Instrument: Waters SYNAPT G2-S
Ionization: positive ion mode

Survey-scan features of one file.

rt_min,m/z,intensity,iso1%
10.01,289.1366,5.6e2,-
10.01,459.4710,5.3e2,-
10.01,371.3272,3.9e2,-
10.07,752.2283,6.9e2,-
10.07,252.1430,5.3e2,-
10.07,750.5101,5.3e2,-
10.07,331.2051,5.3e2,-
10.07,146.1175,4.9e2,-
10.07,815.6421,4.3e2,-
10.07,381.2513,4.1e2,-
10.07,384.2220,3.9e2,-
10.07,402.0953,3.7e2,-
10.07,288.0879,3.5e2,-
10.07,259.1658,3.0e2,-
10.12,299.0221,6.0e2,-
10.12,538.1619,5.0e2,-
10.12,201.1241,4.8e2,-
10.12,365.2751,4.7e2,-
10.12,415.2499,4.5e2,-
10.12,305.1864,4.4e2,-
10.12,167.0338,3.9e2,-
10.12,215.1388,3.7e2,-
10.12,125.0959,3.5e2,-
10.20,608.3829,5.1e2,-
10.20,418.0436,5.0e2,-
10.20,431.0845,4.7e2,-
10.20,227.2011,4.5e2,-
10.20,154.1225,4.5e2,-
10.20,203.1391,4.3e2,-
10.20,224.0934,4.2e2,-
10.20,462.2891,4.1e2,-
10.20,326.1933,3.9e2,-
10.26,236.1650,6.8e2,-
10.26,299.1607,5.6e2,-
10.26,294.1542,5.2e2,-
10.26,644.4885,4.6e2,-
10.34,125.1081,6.9e2,-
10.34,206.0358,5.8e2,-
10.34,125.0597,5.3e2,-
10.34,135.0804,5.3e2,-
10.34,432.2772,4.7e2,-
10.34,513.4173,3.7e2,-
10.34,113.0718,3.5e2,-
10.40,143.0136,7.2e2,-
10.40,308.2315,4.8e2,-
10.40,701.3999,4.3e2,-
10.40,183.1142,4.2e2,-
10.40,368.4220,3.5e2,-
10.48,838.2339,6.7e2,-
10.48,209.0114,5.7e2,-
10.48,197.1283,4.5e2,-
10.54,371.3231,5.5e2,-
10.54,131.0850,4.9e2,-
10.54,515.5350,4.9e2,-
10.54,158.0959,4.5e2,-
10.60,228.0894,7.2e2,-
10.60,429.2429,6.9e2,-
10.60,180.1018,6.9e2,-
10.60,369.3820,5.4e2,-
10.60,228.1499,4.3e2,-
10.68,689.1966,6.7e2,-
10.68,164.0935,4.7e2,-
10.68,357.0117,4.4e2,-
10.68,121.1014,3.9e2,-
10.68,110.0601,3.6e2,-
10.68,126.0915,3.5e2,-
10.74,402.0711,6.3e2,-
10.74,292.1901,6.2e2,-
10.74,445.2627,5.8e2,-
10.74,324.9856,4.7e2,-
10.74,184.1695,4.6e2,-
10.74,212.2006,4.3e2,-
10.74,149.0963,3.6e2,-
10.74,162.0083,3.1e2,-
10.82,129.1021,6.1e2,-
10.82,663.4361,5.8e2,-
10.82,287.1642,5.5e2,-
10.82,503.1052,5.3e2,-
10.82,309.1877,5.2e2,-
10.82,253.1916,4.3e2,-
10.82,187.1259,4.3e2,-
10.88,324.3245,6.2e2,-
10.88,786.5930,6.0e2,-
10.88,363.3078,5.9e2,-
10.88,161.0949,5.6e2,-
10.88,222.1694,5.0e2,-
10.88,407.3343,5.0e2,-
10.88,208.1337,4.7e2,-
10.88,270.1346,4.4e2,-
10.88,226.2163,4.2e2,-
10.88,242.1745,3.7e2,-
10.88,169.9937,3.7e2,-
10.88,298.2189,3.6e2,-
10.88,388.2530,3.3e2,-
10.96,234.1849,6.8e2,-
10.96,436.7636,4.8e2,-
10.96,124.1127,3.0e2,-
11.01,180.8943,7.1e2,-
11.01,253.1427,6.6e2,-
11.01,228.1025,5.8e2,-
